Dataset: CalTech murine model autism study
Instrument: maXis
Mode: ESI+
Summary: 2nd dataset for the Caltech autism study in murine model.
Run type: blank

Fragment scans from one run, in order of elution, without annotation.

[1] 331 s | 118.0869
m/z 105.535; 55 / 118.085; 999.

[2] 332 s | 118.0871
m/z 94.946; 140 / 118.087; 999.

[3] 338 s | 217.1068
m/z 133.930; 121 / 145.003; 66 / 150.966; 59 / 153.933; 66 / 154.940; 76 / 159.098; 57 / 166.053; 108 / 174.957; 192 / 175.969; 52 / 185.100; 118 / 193.009; 74 / 195.021; 54 / 200.021; 39 / 203.816; 81 / 204.026; 62 / 210.928; 62 / 217.107; 999.

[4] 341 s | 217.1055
m/z 80.949; 51 / 104.941; 53 / 117.959; 68 / 122.064; 46 / 133.915; 60 / 133.930; 115 / 135.930; 26 / 151.937; 40 / 156.891; 60 / 166.982; 66 / 168.001; 51 / 169.955; 35 / 174.001; 106 / 174.959; 95 / 187.092; 24 / 203.890; 66 / 204.063; 57 / 204.132; 62 / 209.001; 66 / 217.105; 999.

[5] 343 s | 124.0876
m/z 106.029; 94 / 124.088; 999.

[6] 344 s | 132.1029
m/z 84.017; 355 / 86.098; 988 / 87.096; 311 / 100.016; 189 / 108.958; 300 / 111.024; 955 / 113.964; 300 / 119.039; 266 / 120.025; 300 / 121.023; 266 / 121.964; 189 / 127.971; 211 / 132.103; 999.

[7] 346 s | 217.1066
m/z 110.908; 69 / 119.000; 72 / 126.029; 72 / 128.971; 78 / 133.974; 100 / 151.937; 110 / 152.910; 128 / 153.941; 53 / 154.116; 47 / 165.992; 110 / 166.013; 81 / 174.951; 63 / 174.991; 91 / 176.025; 78 / 176.957; 63 / 202.079; 119 / 213.139; 50 / 215.095; 63 / 217.108; 999.

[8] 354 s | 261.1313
m/z 98.975; 134 / 139.988; 54 / 182.937; 119 / 187.926; 54 / 192.964; 88 / 223.054; 61 / 228.895; 69 / 235.915; 54 / 238.876; 65 / 238.925; 88 / 239.037; 84 / 240.167; 73 / 261.131; 999.

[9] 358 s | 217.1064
m/z 80.949; 24 / 133.934; 50 / 134.013; 40 / 152.984; 46 / 174.959; 55 / 175.985; 50 / 176.894; 53 / 211.016; 59 / 215.155; 88 / 217.106; 999.

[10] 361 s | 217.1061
m/z 118.941; 80 / 151.942; 41 / 153.938; 85 / 168.118; 47 / 169.994; 70 / 175.975; 41 / 192.969; 57 / 194.001; 119 / 194.945; 127 / 194.982; 62 / 210.992; 124 / 217.105; 999.

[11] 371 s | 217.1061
m/z 110.916; 47 / 133.890; 41 / 133.927; 96 / 155.974; 57 / 160.946; 44 / 174.950; 49 / 186.107; 74 / 192.967; 68 / 193.003; 129 / 193.931; 52 / 194.984; 101 / 211.989; 77 / 214.123; 52 / 217.107; 999.

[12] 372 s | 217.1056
m/z 86.062; 57 / 117.960; 32 / 132.959; 50 / 133.929; 126 / 151.938; 35 / 151.973; 37 / 165.012; 37 / 174.955; 55 / 174.975; 42 / 176.958; 34 / 188.123; 34 / 191.965; 32 / 192.967; 32 / 193.922; 42 / 193.973; 55 / 201.129; 48 / 210.985; 28 / 217.107; 999.

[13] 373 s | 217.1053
m/z 80.949; 84 / 133.931; 105 / 151.113; 62 / 151.900; 71 / 151.938; 68 / 157.929; 56 / 165.009; 130 / 166.983; 34 / 170.908; 81 / 174.970; 74 / 176.954; 53 / 176.997; 102 / 191.030; 161 / 192.920; 96 / 199.154; 56 / 210.923; 152 / 217.108; 999.

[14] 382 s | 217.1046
m/z 133.930; 59 / 133.967; 61 / 142.121; 69 / 144.175; 44 / 144.960; 38 / 151.939; 54 / 154.938; 87 / 159.009; 74 / 159.099; 87 / 176.954; 172 / 177.010; 67 / 192.966; 64 / 193.016; 74 / 194.986; 54 / 212.983; 51 / 217.105; 999.

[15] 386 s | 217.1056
m/z 125.970; 85 / 133.930; 129 / 148.091; 57 / 151.940; 85 / 151.986; 54 / 152.891; 39 / 154.934; 36 / 162.033; 70 / 171.949; 95 / 173.961; 54 / 176.944; 49 / 183.979; 139 / 194.975; 72 / 199.136; 49 / 210.983; 70 / 213.025; 44 / 215.117; 62 / 217.108; 999.

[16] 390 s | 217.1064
m/z 90.974; 92 / 133.927; 110 / 135.985; 41 / 149.075; 75 / 153.944; 103 / 159.155; 103 / 176.909; 79 / 176.958; 86 / 182.890; 82 / 193.970; 86 / 200.103; 106 / 210.040; 79 / 217.105; 999.

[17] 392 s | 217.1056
m/z 115.999; 66 / 131.976; 60 / 150.969; 54 / 151.929; 79 / 156.891; 82 / 191.998; 60 / 200.077; 82 / 217.105; 999.

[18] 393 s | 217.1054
m/z 97.992; 44 / 103.040; 61 / 132.952; 39 / 133.931; 107 / 154.934; 46 / 168.005; 83 / 174.958; 122 / 194.964; 46 / 195.033; 64 / 200.024; 44 / 209.983; 37 / 210.919; 71 / 217.105; 999.

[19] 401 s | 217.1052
m/z 133.931; 122 / 147.992; 57 / 151.940; 158 / 156.886; 68 / 161.974; 75 / 172.992; 61 / 174.952; 61 / 177.008; 75 / 192.972; 118 / 193.010; 72 / 193.990; 61 / 194.996; 111 / 195.100; 115 / 198.190; 90 / 210.986; 47 / 211.014; 90 / 217.106; 999.

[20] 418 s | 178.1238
m/z 91.056; 190 / 119.049; 308 / 136.927; 79 / 137.923; 124 / 153.003; 105 / 153.932; 79 / 155.967; 75 / 178.125; 999.

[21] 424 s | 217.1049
m/z 80.948; 45 / 133.933; 86 / 133.976; 103 / 141.067; 96 / 141.971; 93 / 153.938; 121 / 169.956; 90 / 192.910; 83 / 200.922; 114 / 217.105; 999.

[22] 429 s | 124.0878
m/z 80.049; 119 / 124.088; 999.

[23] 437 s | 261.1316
m/z 135.005; 62 / 140.902; 48 / 175.985; 48 / 190.926; 66 / 193.011; 95 / 215.930; 81 / 229.983; 99 / 261.131; 999.

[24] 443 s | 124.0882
m/z 115.970; 221 / 124.088; 999.

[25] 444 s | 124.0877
m/z 102.954; 104 / 115.964; 108 / 124.088; 999.

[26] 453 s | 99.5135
m/z 96.010; 999.

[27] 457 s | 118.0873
m/z 116.974; 49 / 117.069; 39 / 117.961; 31 / 118.057; 41 / 118.087; 999 / 118.123; 45.

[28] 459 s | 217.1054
m/z 81.062; 73 / 155.909; 84 / 155.932; 77 / 159.015; 95 / 177.004; 55 / 212.001; 40 / 212.961; 77 / 217.109; 999.

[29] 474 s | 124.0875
m/z 115.964; 307 / 124.085; 999.

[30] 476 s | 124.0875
m/z 80.051; 57 / 107.061; 43 / 124.088; 999.

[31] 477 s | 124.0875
m/z 83.062; 83 / 124.090; 999.

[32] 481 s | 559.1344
m/z 87.044; 66 / 223.063; 74 / 225.049; 123 / 233.118; 72 / 274.942; 66 / 298.072; 69 / 300.051; 46 / 301.063; 57 / 363.909; 49 / 372.111; 60 / 373.107; 135 / 374.089; 54 / 375.306; 66 / 389.006; 94 / 395.950; 89 / 406.303; 66 / 454.738; 69 / 454.838; 49 / 538.620; 74 / 539.324; 63 / 551.459; 49 / 559.131; 999.

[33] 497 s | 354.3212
m/z 77.006; 105 / 85.103; 114 / 97.099; 70 / 117.073; 75 / 127.095; 105 / 128.010; 105 / 131.088; 145 / 145.042; 145 / 149.099; 88 / 167.082; 114 / 181.039; 92 / 215.047; 118 / 293.943; 92 / 298.182; 149 / 310.324; 79 / 313.295; 166 / 329.280; 92 / 330.828; 110 / 331.304; 999 / 332.302; 381 / 332.993; 123 / 333.308; 202.

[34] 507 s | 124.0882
m/z 78.035; 84 / 115.967; 77 / 116.973; 47 / 124.086; 999.

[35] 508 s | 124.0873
m/z 115.961; 84 / 124.088; 999.

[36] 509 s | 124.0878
m/z 96.043; 65 / 115.963; 60 / 117.976; 70 / 124.088; 999.

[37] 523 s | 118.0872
m/z 76.932; 67 / 94.946; 70 / 115.967; 76 / 118.088; 999.

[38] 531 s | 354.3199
m/z 75.030; 203 / 97.042; 76 / 113.079; 64 / 117.076; 58 / 125.068; 133 / 140.070; 61 / 145.105; 67 / 148.087; 124 / 182.998; 76 / 226.958; 124 / 230.143; 157 / 242.845; 58 / 285.269; 64 / 297.084; 61 / 313.296; 109 / 314.276; 61 / 323.264; 100 / 330.890; 100 / 331.306; 893 / 332.303; 221 / 332.913; 70 / 354.320; 999.

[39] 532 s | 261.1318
m/z 80.948; 145 / 107.077; 94 / 115.057; 104 / 116.958; 82 / 121.970; 72 / 133.087; 57 / 133.989; 66 / 136.077; 126 / 190.986; 72 / 192.960; 85 / 193.992; 57 / 200.117; 63 / 201.124; 63 / 210.982; 72 / 235.172; 79 / 238.064; 50 / 261.130; 999.

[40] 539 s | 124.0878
m/z 122.963; 45 / 123.024; 58 / 123.055; 525 / 123.094; 77 / 123.957; 52 / 124.039; 39 / 124.063; 60 / 124.089; 999.

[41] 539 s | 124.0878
m/z 115.965; 54 / 124.087; 999.

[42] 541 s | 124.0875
m/z 116.970; 35 / 124.088; 999.

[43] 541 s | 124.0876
m/z 123.056; 414 / 123.094; 333 / 124.060; 50 / 124.088; 999.

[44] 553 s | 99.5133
m/z 88.006; 372 / 88.525; 271 / 89.660; 144 / 97.011; 652 / 98.012; 423 / 99.513; 999.

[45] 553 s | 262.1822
m/z 161.096; 382 / 212.886; 676 / 222.867; 911 / 244.129; 999 / 252.871; 441.

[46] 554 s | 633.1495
m/z 117.987; 56 / 135.008; 58 / 195.101; 64 / 211.009; 49 / 223.060; 107 / 225.040; 60 / 225.062; 74 / 226.056; 56 / 299.065; 64 / 300.085; 54 / 301.057; 95 / 356.085; 56 / 357.067; 165 / 358.072; 84 / 371.114; 87 / 372.097; 54 / 373.099; 68 / 431.092; 136 / 463.015; 82 / 557.681; 64 / 595.686; 66 / 633.150; 999.

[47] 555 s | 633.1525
m/z 143.074; 42 / 210.016; 51 / 225.063; 58 / 250.978; 63 / 266.993; 58 / 285.031; 52 / 286.017; 67 / 299.068; 89 / 301.057; 42 / 335.076; 45 / 355.064; 86 / 357.069; 93 / 359.210; 39 / 360.773; 43 / 361.027; 42 / 371.109; 62 / 373.099; 152 / 374.105; 41 / 386.771; 39 / 447.116; 98 / 631.475; 43 / 633.151; 999.

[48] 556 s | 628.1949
m/z 223.064; 370 / 224.086; 139 / 225.045; 354 / 267.000; 149 / 281.052; 291 / 283.055; 209 / 285.009; 490 / 286.012; 174 / 287.078; 104 / 297.086; 202 / 298.080; 196 / 299.065; 446 / 300.070; 205 / 303.030; 142 / 355.069; 632 / 356.072; 123 / 357.065; 139 / 371.105; 999 / 372.100; 471 / 373.099; 278 / 445.122; 316 / 600.441; 107.

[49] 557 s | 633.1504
m/z 115.970; 49 / 181.086; 34 / 192.910; 45 / 207.035; 37 / 223.069; 106 / 243.078; 51 / 282.053; 78 / 300.063; 42 / 306.979; 34 / 335.019; 36 / 357.071; 95 / 359.059; 32 / 371.106; 107 / 372.109; 59 / 373.104; 63 / 374.103; 60 / 376.094; 36 / 401.228; 37 / 446.125; 33 / 529.684; 36 / 630.315; 33 / 633.152; 999.

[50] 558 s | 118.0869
m/z 76.938; 69 / 118.087; 999.

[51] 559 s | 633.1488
m/z 138.892; 105 / 166.063; 70 / 168.066; 119 / 227.029; 102 / 238.869; 74 / 242.844; 77 / 302.947; 112 / 355.083; 119 / 359.007; 98 / 360.031; 84 / 361.025; 95 / 371.107; 109 / 373.105; 119 / 420.748; 70 / 448.841; 77 / 468.931; 77 / 470.773; 74 / 509.850; 95 / 563.731; 81 / 585.633; 77 / 631.426; 98 / 633.154; 999.

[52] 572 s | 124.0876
m/z 123.054; 124 / 123.081; 69 / 123.101; 77 / 124.088; 999.

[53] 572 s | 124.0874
m/z 123.056; 340 / 123.094; 329 / 123.119; 39 / 123.965; 84 / 124.057; 84 / 124.088; 999.

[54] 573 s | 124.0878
m/z 80.053; 25 / 124.088; 999.

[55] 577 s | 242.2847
m/z 165.160; 105 / 182.099; 88 / 182.915; 95 / 184.876; 105 / 242.288; 999.

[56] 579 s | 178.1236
m/z 116.930; 81 / 119.048; 137 / 124.095; 49 / 153.935; 44 / 155.971; 83 / 178.124; 999.

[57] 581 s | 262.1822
m/z 80.950; 529 / 95.089; 999 / 158.011; 823 / 164.105; 764 / 179.958; 940 / 194.018; 646 / 229.071; 793.

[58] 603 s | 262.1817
m/z 148.091; 86 / 180.872; 135 / 218.125; 101 / 220.977; 98 / 232.859; 79 / 238.879; 68 / 245.139; 75 / 262.182; 999.

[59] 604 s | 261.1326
m/z 116.973; 94 / 122.062; 106 / 128.067; 106 / 135.003; 122 / 178.102; 79 / 188.084; 94 / 191.887; 55 / 215.077; 126 / 217.150; 67 / 233.105; 79 / 237.999; 118 / 241.869; 126 / 243.889; 102 / 251.910; 165 / 261.132; 999.

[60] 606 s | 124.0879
m/z 106.029; 36 / 124.087; 999.

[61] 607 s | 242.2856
m/z 80.944; 67 / 122.081; 107 / 163.089; 134 / 181.079; 90 / 199.126; 90 / 225.104; 107 / 242.288; 999.

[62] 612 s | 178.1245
m/z 119.054; 90 / 135.922; 50 / 143.959; 90 / 153.942; 90 / 153.958; 70 / 154.931; 63 / 155.932; 50 / 178.123; 999.

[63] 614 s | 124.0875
m/z 107.060; 39 / 124.088; 999.
